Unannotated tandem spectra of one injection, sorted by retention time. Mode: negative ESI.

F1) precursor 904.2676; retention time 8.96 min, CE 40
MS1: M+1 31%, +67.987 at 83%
strong (>30%): 76.0347 96.9677 112.9854 136.8658 300.9526 301.0084 348.9958 827.0238

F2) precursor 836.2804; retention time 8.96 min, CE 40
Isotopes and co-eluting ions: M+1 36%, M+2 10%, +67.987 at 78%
strong (>30%): 112.9857 300.9781 301.0201 709.4346
medium (5-30%): 116.0454 129.0219 218.8187 321.9359 343.7494 555.4803

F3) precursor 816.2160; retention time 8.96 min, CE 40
strong (>30%): 300.9810
medium (5-30%): 126.0033 159.0917 279.2365 407.8781 506.9015 544.2683 646.2861 709.8824 710.0247 787.2660

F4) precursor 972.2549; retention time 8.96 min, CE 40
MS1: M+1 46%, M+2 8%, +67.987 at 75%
strong (>30%): 300.9880 710.4865
medium (5-30%): 112.9855 579.7354

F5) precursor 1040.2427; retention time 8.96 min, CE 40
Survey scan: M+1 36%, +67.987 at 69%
strong (>30%): 248.9663 300.9707 301.0132 331.7918 459.8364 565.2579 936.6280

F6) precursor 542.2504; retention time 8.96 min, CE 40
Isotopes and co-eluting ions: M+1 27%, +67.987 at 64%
strong (>30%): 78.9578 152.9948 542.2501
medium (5-30%): 96.9691 262.0122 279.2366 280.0237 301.0009 455.2264
weak (<5%): 205.9861 223.0733

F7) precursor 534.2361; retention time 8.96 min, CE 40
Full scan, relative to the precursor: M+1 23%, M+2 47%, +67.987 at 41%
strong (>30%): 279.2331 476.2791 534.2366
medium (5-30%): 78.9585 140.0122 196.0399 300.9674 301.0092 312.2948

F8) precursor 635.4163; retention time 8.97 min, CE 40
strong (>30%): 300.9878
medium (5-30%): 78.9030 90.9467 111.0643 212.7595 351.7519 506.7358

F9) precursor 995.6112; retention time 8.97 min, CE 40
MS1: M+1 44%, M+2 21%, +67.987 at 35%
strong (>30%): 279.2330 301.0058 476.2795
medium (5-30%): 78.9585 196.0390 300.9622 323.3821 714.2645

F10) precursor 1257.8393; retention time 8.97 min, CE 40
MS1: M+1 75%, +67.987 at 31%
strong (>30%): 216.2143 279.2330 476.2779
medium (5-30%): 140.0104 300.9966
weak (<5%): 146.0149 196.0370 327.3757 800.2332

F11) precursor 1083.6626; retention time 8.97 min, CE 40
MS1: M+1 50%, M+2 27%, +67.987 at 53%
strong (>30%): 279.2371 301.0080 504.3123 548.6651 711.2051
medium (5-30%): 526.0207

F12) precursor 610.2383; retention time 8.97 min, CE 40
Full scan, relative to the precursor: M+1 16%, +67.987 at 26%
strong (>30%): 78.9579 110.9747 152.9952 300.9915 542.2499
medium (5-30%): 121.8331 127.1471 161.0950 163.9700 262.0143 279.2358 414.1934 561.4777

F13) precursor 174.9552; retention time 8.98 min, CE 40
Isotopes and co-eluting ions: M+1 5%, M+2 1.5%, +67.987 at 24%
strong (>30%): 118.9651 146.9602
medium (5-30%): 160.9760 174.9554

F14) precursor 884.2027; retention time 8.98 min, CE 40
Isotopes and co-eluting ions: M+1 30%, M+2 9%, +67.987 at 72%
strong (>30%): 97.9529 132.9494 292.9268 300.9716 301.0113

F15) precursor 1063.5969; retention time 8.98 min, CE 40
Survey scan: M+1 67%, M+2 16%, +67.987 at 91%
strong (>30%): 279.2343 301.0038 476.2834
medium (5-30%): 196.0378 294.0764 300.9621 544.2657 715.0704 715.2108 956.9388

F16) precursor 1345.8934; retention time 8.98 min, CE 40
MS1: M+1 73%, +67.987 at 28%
strong (>30%): 214.0711 214.0974 279.2327 301.0037 504.3099 766.5419
medium (5-30%): 93.8611 241.0487 675.5572 791.2616 897.5723 1031.7146

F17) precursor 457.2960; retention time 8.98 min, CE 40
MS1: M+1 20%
strong (>30%): 109.0647 213.9330 214.0668 413.3050 457.2932
medium (5-30%): 69.0057 107.0498 213.8831 213.9123 213.9536 213.9792 214.0097 214.0342 214.1034 295.7406 300.9719 301.0111 341.2833 369.3191 395.3019
weak (<5%): 188.0223 304.3210

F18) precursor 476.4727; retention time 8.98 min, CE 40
strong (>30%): 279.2329
medium (5-30%): 78.9578 140.0107 196.0375

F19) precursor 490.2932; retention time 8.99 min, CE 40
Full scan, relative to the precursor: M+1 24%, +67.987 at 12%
strong (>30%): 279.2328 490.2950
medium (5-30%): 78.9579 210.0524 300.9981
weak (<5%): 279.2009

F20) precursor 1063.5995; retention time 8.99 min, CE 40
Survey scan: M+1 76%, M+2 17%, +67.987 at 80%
strong (>30%): 279.2365 300.9766 476.2863 711.9581
medium (5-30%): 119.9686 127.8349 203.1216 279.2050 301.0184 422.8216 507.9850 544.2672

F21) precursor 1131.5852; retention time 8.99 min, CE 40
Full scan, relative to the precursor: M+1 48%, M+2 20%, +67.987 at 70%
strong (>30%): 279.2379 300.9974 711.0989
medium (5-30%): 161.8244 254.1130 306.7288 348.1844 447.0098 466.5184 476.2859 544.2687 692.0130

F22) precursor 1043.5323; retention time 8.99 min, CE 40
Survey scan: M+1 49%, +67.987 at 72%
strong (>30%): 78.9584 279.2325 300.9902 476.2781 975.5518
medium (5-30%): 89.8811 158.9836 158.9999

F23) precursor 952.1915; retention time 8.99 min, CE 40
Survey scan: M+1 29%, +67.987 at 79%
strong (>30%): 131.1391 300.9587 301.0155 442.6805 710.6368

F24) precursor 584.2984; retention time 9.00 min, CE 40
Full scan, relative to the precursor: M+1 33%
strong (>30%): 300.9992 312.2910
medium (5-30%): 146.9615 174.9572 438.4386 535.0797

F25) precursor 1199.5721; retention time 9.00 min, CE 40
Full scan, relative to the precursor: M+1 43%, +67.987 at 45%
strong (>30%): 300.9859
medium (5-30%): 279.2359 393.1280 476.2852 528.4499 544.2730 635.2776 710.3802 733.8077 1026.7174

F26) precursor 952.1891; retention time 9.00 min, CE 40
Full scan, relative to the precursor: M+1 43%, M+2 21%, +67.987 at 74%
strong (>30%): 300.9681 301.0121 711.0568 711.1721
medium (5-30%): 67.0976

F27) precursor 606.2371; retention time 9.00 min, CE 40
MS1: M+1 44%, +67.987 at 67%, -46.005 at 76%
strong (>30%): 78.9584 196.0404 298.0030 300.9720 301.0155 560.2359
medium (5-30%): 112.9850 579.5042

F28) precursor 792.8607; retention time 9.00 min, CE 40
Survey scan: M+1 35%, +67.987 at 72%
strong (>30%): 96.9595 293.1836 300.9756
medium (5-30%): 81.0771 97.8859 109.1060 158.9748 182.0792 297.7094 459.8834

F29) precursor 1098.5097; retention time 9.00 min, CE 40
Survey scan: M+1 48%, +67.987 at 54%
strong (>30%): 300.9733 301.0157 711.0468
medium (5-30%): 275.7007 403.3266 680.8986 879.2336

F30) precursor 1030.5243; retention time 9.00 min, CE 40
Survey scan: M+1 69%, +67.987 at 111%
strong (>30%): 112.9853 300.9963
medium (5-30%): 223.0895 284.9372 300.9379 301.0535 427.7207 644.6843 710.9795 952.3337

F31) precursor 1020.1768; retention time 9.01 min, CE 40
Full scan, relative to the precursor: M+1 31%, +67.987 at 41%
strong (>30%): 78.9587 152.9967 300.9818
medium (5-30%): 120.8663 238.9990 455.1623 455.2276 491.2538

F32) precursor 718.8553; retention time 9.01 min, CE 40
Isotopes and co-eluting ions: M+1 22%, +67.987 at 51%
strong (>30%): 301.0016
medium (5-30%): 69.0644 314.9516 319.0779 538.5062 709.4833

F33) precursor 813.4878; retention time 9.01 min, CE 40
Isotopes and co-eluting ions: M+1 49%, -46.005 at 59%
strong (>30%): 213.9125 213.9337 213.9540 300.9930
medium (5-30%): 71.1014 189.1517 203.1588 213.8863 213.9755 214.0052 214.0317 279.2352 293.1792 359.6803 603.2415

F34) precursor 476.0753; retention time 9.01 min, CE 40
strong (>30%): 78.9578 279.2329
medium (5-30%): 152.9949 171.0058 196.0375 213.9276
weak (<5%): 140.0128 279.2012

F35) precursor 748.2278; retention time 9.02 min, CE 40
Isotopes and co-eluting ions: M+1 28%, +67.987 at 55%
strong (>30%): 78.9585 112.9855 279.2332 280.2384 300.9681 301.0092 476.2851 544.2745
medium (5-30%): 142.8804 152.9957 259.8498 281.2460 332.3113 353.0923 477.6635 541.3080

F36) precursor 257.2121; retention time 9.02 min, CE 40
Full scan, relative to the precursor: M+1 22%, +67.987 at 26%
strong (>30%): 211.2063 257.2123
weak (<5%): 209.1928

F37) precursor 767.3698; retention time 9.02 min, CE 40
strong (>30%): 279.2330 280.2364
medium (5-30%): 78.9578 300.9877
weak (<5%): 711.1974

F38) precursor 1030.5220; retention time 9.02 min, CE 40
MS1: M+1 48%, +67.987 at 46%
strong (>30%): 112.9861 300.9711 301.0144 710.8340 710.9761
medium (5-30%): 89.8770 140.1341

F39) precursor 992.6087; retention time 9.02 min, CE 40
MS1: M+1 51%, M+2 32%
strong (>30%): 301.0057 476.2821 710.9183
medium (5-30%): 87.0255 279.2360 958.2089

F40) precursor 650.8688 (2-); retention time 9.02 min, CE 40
strong (>30%): 174.9546 242.9425 300.9837 710.6569
medium (5-30%): 107.7068 108.0211 132.7998 150.8298 183.1577 279.2358 341.1064 414.2309 712.5275 928.8229

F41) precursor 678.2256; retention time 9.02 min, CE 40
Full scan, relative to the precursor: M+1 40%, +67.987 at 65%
strong (>30%): 78.9584 152.9948 301.0064 542.2559 610.2470
medium (5-30%): 94.8555 153.8396 262.0134 300.9582 321.0117 496.8904

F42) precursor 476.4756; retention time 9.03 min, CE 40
strong (>30%): 78.9579 279.2330
medium (5-30%): 96.9684 140.0108 152.9950 171.0056 196.0378
weak (<5%): 52.9188

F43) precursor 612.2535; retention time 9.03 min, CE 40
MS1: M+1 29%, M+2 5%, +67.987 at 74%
strong (>30%): 78.9578 279.2336 300.9886 476.2791
medium (5-30%): 60.9385 71.0902 79.0511 112.8637 122.8308 131.0621 152.9962 171.0071 196.0376 226.9708 284.9091 384.0460 515.4064 544.2717

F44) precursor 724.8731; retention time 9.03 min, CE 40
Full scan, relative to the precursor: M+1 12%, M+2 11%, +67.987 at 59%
strong (>30%): 300.9981 710.9567
medium (5-30%): 68.9390 72.9332 100.1186 112.9853 187.8685 513.7395 594.4255

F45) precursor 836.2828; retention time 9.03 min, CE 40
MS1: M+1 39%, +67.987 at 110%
strong (>30%): 216.1543 216.1800
medium (5-30%): 112.9850 169.1050 175.0099 301.0020 446.2802 727.9678

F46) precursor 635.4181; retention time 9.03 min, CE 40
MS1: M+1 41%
strong (>30%): 213.9188 213.9396 213.9597 301.0089
medium (5-30%): 148.8948 158.8484 213.8922 213.9841 214.0141 300.9655 309.2662 626.7507

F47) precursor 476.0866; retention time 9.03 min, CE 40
strong (>30%): 78.9579 171.0056 279.2330
medium (5-30%): 52.9192 96.9683 152.9950 196.0374 301.0088
weak (<5%): 300.9655

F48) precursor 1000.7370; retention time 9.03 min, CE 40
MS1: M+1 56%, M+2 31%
strong (>30%): 279.2325 300.9915 1000.7387
medium (5-30%): 78.9584 109.8998 251.2123 267.9401 268.9151 300.9382 653.8048 710.7109 717.5185 727.7168

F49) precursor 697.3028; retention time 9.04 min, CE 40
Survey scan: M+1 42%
strong (>30%): 301.0017
medium (5-30%): 78.9588 82.8679 264.0476 506.5958

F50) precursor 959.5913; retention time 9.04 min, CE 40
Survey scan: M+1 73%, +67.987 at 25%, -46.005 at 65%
strong (>30%): 300.9675 301.0103 710.1113
medium (5-30%): 119.8847 232.8961 315.8162 331.8909 407.7577 661.5900 937.2437

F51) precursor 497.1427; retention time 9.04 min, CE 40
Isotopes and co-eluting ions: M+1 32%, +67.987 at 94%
strong (>30%): 96.9589 293.1792 301.0016
medium (5-30%): 89.0240 112.9855 157.0112 292.9901 361.1716
weak (<5%): 333.8884

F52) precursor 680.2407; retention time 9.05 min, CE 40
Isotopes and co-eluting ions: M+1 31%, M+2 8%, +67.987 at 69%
strong (>30%): 78.9577 215.0886 279.2321 476.2785
medium (5-30%): 88.8920 112.9852 152.9960 171.0063 196.0394 215.1152 300.9834 437.9303 450.4171 544.2737

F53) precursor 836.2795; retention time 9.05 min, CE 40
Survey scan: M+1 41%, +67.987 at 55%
strong (>30%): 300.9838
medium (5-30%): 60.9081 133.0315 224.7834 238.2721 335.7660 710.5126

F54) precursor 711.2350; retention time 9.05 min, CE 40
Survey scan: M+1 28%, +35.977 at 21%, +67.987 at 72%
strong (>30%): 255.7275 279.2351 300.9675 301.0087 321.0876 507.2827

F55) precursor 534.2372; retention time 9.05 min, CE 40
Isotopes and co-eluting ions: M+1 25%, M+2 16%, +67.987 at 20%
strong (>30%): 78.9579 279.2332 476.2790 534.2340
medium (5-30%): 69.9827 104.0049 152.9967 171.0070 193.9815 202.0569 300.7242 300.9943 311.9797

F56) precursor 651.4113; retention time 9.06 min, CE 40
strong (>30%): 300.9950
medium (5-30%): 158.0562 174.9570 202.1306 337.9668 405.1421 479.1494 611.7287

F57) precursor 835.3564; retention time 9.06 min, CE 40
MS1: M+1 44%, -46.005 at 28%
strong (>30%): 64.0674 162.0770 300.9994 451.3600 524.0082 654.3096

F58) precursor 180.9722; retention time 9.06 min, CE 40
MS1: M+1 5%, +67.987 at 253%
strong (>30%): 112.9845

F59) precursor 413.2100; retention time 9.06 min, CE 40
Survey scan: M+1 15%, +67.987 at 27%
strong (>30%): 277.2173
medium (5-30%): 152.9948 216.8291 301.0027 413.2100

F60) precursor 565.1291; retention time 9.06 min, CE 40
strong (>30%): 279.2329 280.2363 293.1792 505.3131
medium (5-30%): 78.9585 96.9591 213.9212 213.9420 213.9632 301.0010 361.1667 504.3094
weak (<5%): 152.9964 157.0121 507.2780

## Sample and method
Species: Triticum aestivum
Acquired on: Thermo Q Exactive HF-X Orbitrap
Strain: Zhengmai 7698
Material: grain
Method: negative polarity, C18
Extract: 80% methanol
This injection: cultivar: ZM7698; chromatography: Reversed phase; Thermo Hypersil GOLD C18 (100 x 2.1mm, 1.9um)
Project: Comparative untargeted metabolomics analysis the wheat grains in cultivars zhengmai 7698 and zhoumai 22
